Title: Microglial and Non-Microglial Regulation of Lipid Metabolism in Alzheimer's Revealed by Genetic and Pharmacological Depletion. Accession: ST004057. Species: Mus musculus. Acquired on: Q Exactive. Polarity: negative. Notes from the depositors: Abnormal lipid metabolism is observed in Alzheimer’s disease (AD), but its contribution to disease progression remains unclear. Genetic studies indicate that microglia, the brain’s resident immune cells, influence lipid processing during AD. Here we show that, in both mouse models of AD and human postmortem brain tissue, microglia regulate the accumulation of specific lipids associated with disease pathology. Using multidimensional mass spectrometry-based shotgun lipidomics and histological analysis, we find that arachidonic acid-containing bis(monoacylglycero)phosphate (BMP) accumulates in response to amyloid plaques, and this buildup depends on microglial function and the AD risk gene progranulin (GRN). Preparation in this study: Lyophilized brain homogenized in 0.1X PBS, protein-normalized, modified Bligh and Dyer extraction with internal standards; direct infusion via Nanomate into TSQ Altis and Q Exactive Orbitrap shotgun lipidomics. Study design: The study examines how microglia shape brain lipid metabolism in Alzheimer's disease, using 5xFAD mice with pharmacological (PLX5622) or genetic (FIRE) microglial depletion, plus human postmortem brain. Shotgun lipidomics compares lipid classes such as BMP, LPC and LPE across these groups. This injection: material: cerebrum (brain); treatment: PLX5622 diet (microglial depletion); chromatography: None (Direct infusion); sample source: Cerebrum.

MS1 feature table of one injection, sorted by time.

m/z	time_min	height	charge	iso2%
713.271	3.63	5.9e3	-	-
767.517	3.64	1.0e4	-	-
892.616	3.64	8.4e3	-	-
838.537	3.64	7.3e3	-	-
847.560	3.64	7.2e3	-	-
821.514	3.64	6.3e3	-	-
767.562	3.65	9.2e3	-	-
907.531	3.65	8.2e3	-	-
924.456	3.65	7.6e3	-	-
869.514	3.66	1.2e4	-	-
846.637	3.66	9.5e3	-	-
724.985	3.66	8.8e3	-	-
856.465	3.66	8.3e3	-	-
812.540	3.66	8.3e3	-	-
600.529	3.66	8.0e3	-	-
809.515	3.66	7.9e3	-	-
752.498	3.66	7.9e3	-	-
684.539	3.66	7.8e3	-	-
621.354	3.66	7.8e3	-	-
597.427	3.66	7.7e3	-	-
925.578	3.66	7.1e3	-	-
745.556	3.66	6.6e3	-	-
807.548	3.66	6.5e3	-	-
900.207	3.66	6.4e3	-	-
869.951	3.66	5.8e3	-	-
855.499	3.66	5.8e3	-	-
808.568	3.66	9.8e3	-	-
827.941	3.66	8.6e3	-	-
777.358	3.66	7.5e3	-	-
793.360	3.66	7.4e3	-	-
842.588	3.66	7.3e3	-	-
795.231	3.66	7.0e3	-	-
678.304	3.66	6.7e3	-	-
781.532	3.67	8.6e3	-	-
793.531	3.67	7.1e3	-	-
849.639	3.67	6.8e3	-	-
863.608	3.67	6.7e3	-	-
829.514	3.68	1.0e4	-	-
783.491	3.68	9.3e3	-	-
762.519	3.72	6.4e3	-	-
793.360	3.72	6.2e3	-	-
597.427	3.72	4.8e3	-	-
652.966	3.73	1.0e4	-	-
920.330	3.73	1.0e4	-	-
749.492	3.73	9.4e3	-	-
727.001	3.73	8.5e3	-	-
978.788	3.73	8.2e3	-	-
784.441	3.73	7.9e3	-	-
817.577	3.73	7.7e3	-	-
761.949	3.73	7.6e3	-	-
606.250	3.73	7.0e3	-	-
763.549	3.73	6.7e3	-	-
824.498	3.73	6.6e3	-	-
686.951	3.73	6.6e3	-	-
644.556	3.73	5.9e3	-	-
775.933	3.74	7.1e3	-	-
674.395	3.75	5.0e3	-	-
760.484	3.76	9.5e3	2	-
902.931	3.76	9.0e3	-	-
713.270	3.76	4.6e3	-	-
844.944	3.77	4.5e3	-	-
776.554	3.78	1.3e4	-	-
620.417	3.78	6.2e3	-	-
554.952	3.78	5.9e3	-	-
668.325	3.78	4.7e3	-	-
643.446	3.79	3.9e3	-	-
624.951	3.81	6.1e3	-	-
837.944	3.81	4.8e3	-	-
856.466	3.82	8.5e3	-	-
995.529	3.82	8.4e3	-	-
660.539	3.82	8.4e3	-	-
865.428	3.82	7.7e3	-	-
924.455	3.82	7.6e3	-	-
785.506	3.82	7.3e3	-	-
847.561	3.82	7.1e3	-	-
817.577	3.82	6.8e3	-	-
736.503	3.82	6.3e3	-	-
813.544	3.82	6.0e3	-	-
724.430	3.82	5.8e3	-	-
553.274	3.82	5.1e3	-	-
701.529	3.83	8.5e3	-	-
774.481	3.83	7.6e3	-	-
783.491	3.83	7.6e3	-	-
654.310	3.83	7.2e3	-	-
809.515	3.83	6.4e3	-	-
679.505	3.83	5.3e3	-	-
818.951	3.84	7.8e3	-	-
844.535	3.84	6.1e3	-	-
836.617	3.84	5.8e3	-	-
697.356	3.85	5.9e3	-	-
658.442	3.85	5.8e3	-	-
736.985	3.86	6.1e3	-	-
709.941	3.87	7.5e3	-	-
776.557	3.88	1.2e4	-	-
749.492	3.88	8.1e3	-	-
686.951	3.88	6.0e3	-	-
651.386	3.88	5.9e3	-	-
655.304	3.88	4.8e3	-	-
759.938	3.88	4.5e3	-	-
829.514	3.89	8.7e3	-	-
784.985	3.89	6.6e3	-	-
724.985	3.89	5.3e3	-	-
793.532	3.89	5.1e3	-	-
726.499	3.90	6.0e3	-	-
888.848	3.90	5.5e3	-	-
856.927	3.93	8.1e3	-	-
836.617	3.94	7.5e3	-	-
892.615	3.95	8.2e3	-	-
675.939	3.95	8.1e3	-	-
761.993	3.95	7.4e3	-	-
954.924	3.95	6.3e3	-	-
597.427	3.96	8.2e3	-	-
736.438	3.96	6.5e3	-	-
834.484	3.96	5.9e3	-	-
